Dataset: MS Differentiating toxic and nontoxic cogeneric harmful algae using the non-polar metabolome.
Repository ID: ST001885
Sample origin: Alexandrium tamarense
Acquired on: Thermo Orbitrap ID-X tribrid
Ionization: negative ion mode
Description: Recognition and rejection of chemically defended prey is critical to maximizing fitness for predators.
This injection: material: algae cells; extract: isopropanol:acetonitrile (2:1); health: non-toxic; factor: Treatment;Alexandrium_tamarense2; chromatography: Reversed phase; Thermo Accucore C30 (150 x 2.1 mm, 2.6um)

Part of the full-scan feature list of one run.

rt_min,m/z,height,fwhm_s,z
3.76,882.610,1.2e5,3,-
3.76,802.493,1.2e5,3,-
3.76,649.577,1.0e5,11,-
3.76,748.498,4.5e5,3,1
3.76,794.488,2.3e5,3,-
3.76,906.632,1.9e5,3,1
3.76,968.683,1.5e5,7,-
3.76,1027.583,1.5e5,3,-
3.76,670.482,1.5e5,4,-
3.76,861.498,1.2e5,3,-
3.76,469.030,1.2e5,18,-
3.76,1043.561,1.2e5,4,1
3.77,698.469,4.8e5,2,-
3.77,859.667,2.3e5,3,1
3.77,765.516,2.1e5,8,1
3.77,634.505,1.9e5,3,-
3.77,769.436,1.7e5,2,-
3.77,355.019,1.7e5,10,-
3.77,767.452,1.7e5,2,-
3.77,649.516,1.6e5,3,-
3.77,875.562,1.5e5,2,-
3.77,707.487,1.3e5,12,-
3.77,607.567,1.2e5,4,-
3.77,857.652,1.1e5,7,-
3.78,655.458,3.3e5,3,1
3.78,779.499,2.6e5,4,1
3.78,647.433,2.2e5,2,-
3.78,707.510,1.9e5,3,-
3.78,876.566,1.4e5,2,-
3.80,1455.056,2.0e5,3,1
3.80,1897.246,1.4e5,4,1
3.80,1760.197,1.1e5,2,-
3.81,784.573,2.0e5,4,-
3.81,1712.180,1.3e5,6,-
3.82,802.561,2.4e5,9,1
3.83,784.561,1.6e5,4,1
3.83,1610.181,1.2e5,7,1
3.83,1468.091,9.7e4,4,1
3.84,597.452,1.5e5,4,1
3.84,1713.183,1.5e5,6,1
3.84,837.568,1.4e5,7,-
3.84,837.653,1.2e5,5,-
3.84,851.623,1.2e5,6,-
3.85,820.514,1.9e5,6,-
3.85,173.435,1.7e5,12,-
3.86,1519.090,3.1e5,4,1
3.86,716.487,1.9e5,4,-
3.87,1607.172,5.2e5,7,1
3.87,846.529,3.5e5,6,1
3.87,1544.160,1.9e5,4,1
3.87,784.574,1.9e5,3,-
3.87,785.577,1.6e5,6,1
3.88,776.517,2.1e5,4,1
3.88,788.590,1.5e5,4,-
3.89,746.543,1.6e5,11,1
3.89,914.589,1.5e5,10,-
3.90,870.610,6.0e5,4,1
3.90,972.627,4.7e5,4,1
3.90,1365.950,4.5e5,3,1
3.90,738.532,1.8e5,3,1
3.90,551.469,1.7e5,2,-
3.90,899.605,1.6e5,4,1
3.90,730.503,1.2e5,4,1
3.90,727.516,1.1e5,4,-
3.90,717.474,1.0e5,2,-
3.91,772.558,4.3e5,4,1
3.91,875.562,1.9e5,4,1
3.91,653.511,1.4e5,3,-
3.91,857.651,1.3e5,6,-
3.91,619.375,1.1e5,3,-
3.91,693.604,1.0e5,11,-
3.91,649.468,1.0e5,6,-
3.91,649.577,9.8e4,11,-
3.92,586.484,4.7e5,4,1
3.92,700.477,3.5e5,2,1
3.92,671.510,3.4e5,6,1
3.92,1092.567,2.9e5,4,1
3.92,819.451,2.7e5,4,1
3.92,585.328,2.4e5,3,-
3.92,736.493,2.1e5,5,1
3.92,695.445,1.7e5,4,1
3.92,623.562,1.3e5,4,1
3.92,861.517,1.2e5,5,-
3.92,635.562,1.1e5,9,-
3.93,1043.561,3.5e5,4,1
3.93,679.526,2.4e5,9,-
3.93,609.521,1.8e5,4,1
3.93,1276.937,1.4e5,3,1
3.93,811.475,1.4e5,4,1
3.94,862.626,3.1e5,4,1
3.94,807.519,2.3e5,4,1
3.94,1203.954,2.0e5,3,1
3.95,674.476,3.6e5,5,1
3.95,622.460,3.1e5,4,1
3.95,669.450,2.2e5,11,1
3.95,638.500,2.1e5,5,1
3.95,684.449,2.0e5,4,1
3.95,469.402,1.7e5,4,-
3.96,883.519,6.6e5,4,1
3.96,1433.002,2.7e5,3,1
3.96,1632.071,2.5e5,4,1
3.96,851.508,1.3e5,4,1
3.96,1561.030,1.1e5,2,-
3.96,1077.599,9.9e4,4,-
3.97,996.657,4.2e5,4,1
3.97,951.507,1.3e5,4,-
3.97,1567.091,1.2e5,2,1
3.97,915.457,1.1e5,3,-
3.97,583.038,1.1e5,14,-
3.98,1040.901,4.8e5,3,1
3.98,772.513,4.6e5,5,1
3.98,632.438,4.2e5,4,1
3.98,745.541,2.7e5,4,-
3.98,750.551,1.6e5,3,-
3.98,871.558,1.5e5,6,1
3.98,1170.938,1.3e5,3,1
3.98,710.465,1.1e5,4,-
3.99,1239.971,2.2e5,3,1
3.99,786.529,2.0e5,5,1
3.99,864.546,2.0e5,4,1
3.99,1107.318,1.7e5,4,-
3.99,573.417,1.2e5,5,-
3.99,789.564,1.0e5,4,-
3.99,598.455,9.7e4,3,-
4.00,1066.917,3.4e5,4,1
4.00,635.537,2.6e5,6,1
4.00,383.353,2.4e5,4,-
4.00,883.848,2.4e5,3,1
4.00,651.484,1.9e5,4,-
4.00,949.547,1.1e5,4,1
4.00,712.492,5.4e5,4,1
4.00,825.540,4.1e5,4,1
4.00,501.396,3.9e5,3,1
4.00,771.518,3.5e5,4,1
4.00,159.975,2.7e5,4,-
4.00,790.560,2.3e5,4,1
4.00,486.428,2.1e5,3,-
4.00,658.454,1.5e5,5,1
4.00,597.452,1.4e5,4,-
4.00,1105.914,1.1e5,3,1
4.00,283.001,1.1e5,10,-
4.01,1054.917,6.1e5,3,1
4.01,725.481,5.1e5,4,1
4.01,717.495,4.5e5,5,1
4.01,700.492,2.6e5,4,1
4.01,537.426,2.3e5,4,1
4.01,633.476,2.3e5,3,-
4.01,1079.955,1.9e5,3,1
4.01,803.545,1.2e5,5,1
4.01,815.641,1.1e5,6,1
4.02,648.453,5.1e5,3,1
4.02,699.465,4.5e5,4,1
4.02,912.582,3.7e5,3,1
4.02,1173.714,3.4e5,5,1
4.02,607.567,2.3e5,4,-
4.02,637.577,1.9e5,4,1
4.02,733.502,1.8e5,5,-
4.02,173.435,1.8e5,5,-
4.02,710.557,1.7e5,2,-
4.02,724.482,1.6e5,5,-
4.02,859.667,1.4e5,9,1
4.02,889.577,1.4e5,3,1
4.02,681.473,1.2e5,4,1
4.02,655.458,1.2e5,3,-
4.02,1079.898,1.2e5,3,1
4.02,501.036,9.9e4,14,-
4.03,1080.933,6.3e5,3,1
4.03,705.542,4.2e5,3,1
4.03,1025.254,3.5e5,4,1
4.03,715.500,2.2e5,6,1
4.03,680.530,1.3e5,4,-
4.03,698.467,1.2e5,3,-
4.03,549.454,1.1e5,2,-
4.03,646.505,9.9e4,3,-
4.04,816.576,5.6e5,4,1
4.04,1003.583,1.3e5,3,-
4.05,651.593,1.0e5,7,-
4.06,1451.016,2.3e5,3,1
4.06,1616.112,1.3e5,3,1
4.06,756.418,9.6e4,2,-
4.07,1591.044,3.1e5,4,-
4.07,1684.112,2.0e5,4,1
4.07,561.419,1.5e5,4,-
4.07,893.440,1.2e5,4,1
4.08,797.516,4.4e5,5,1
4.08,798.573,3.0e5,4,1
4.08,1610.019,2.0e5,4,1
4.08,1221.784,1.1e5,2,-
4.08,841.513,1.0e5,4,-
4.08,787.191,9.6e4,4,-
4.09,1593.111,3.2e5,5,1
4.09,923.473,1.0e5,6,-
4.10,549.527,6.3e5,6,1
4.10,653.500,2.3e5,6,1
4.10,1155.930,1.7e5,2,1
4.10,901.620,1.2e5,3,-
4.10,815.495,1.1e5,5,1
4.10,813.625,1.1e5,3,-
4.11,579.535,6.5e5,4,1
4.11,955.508,5.2e5,3,1
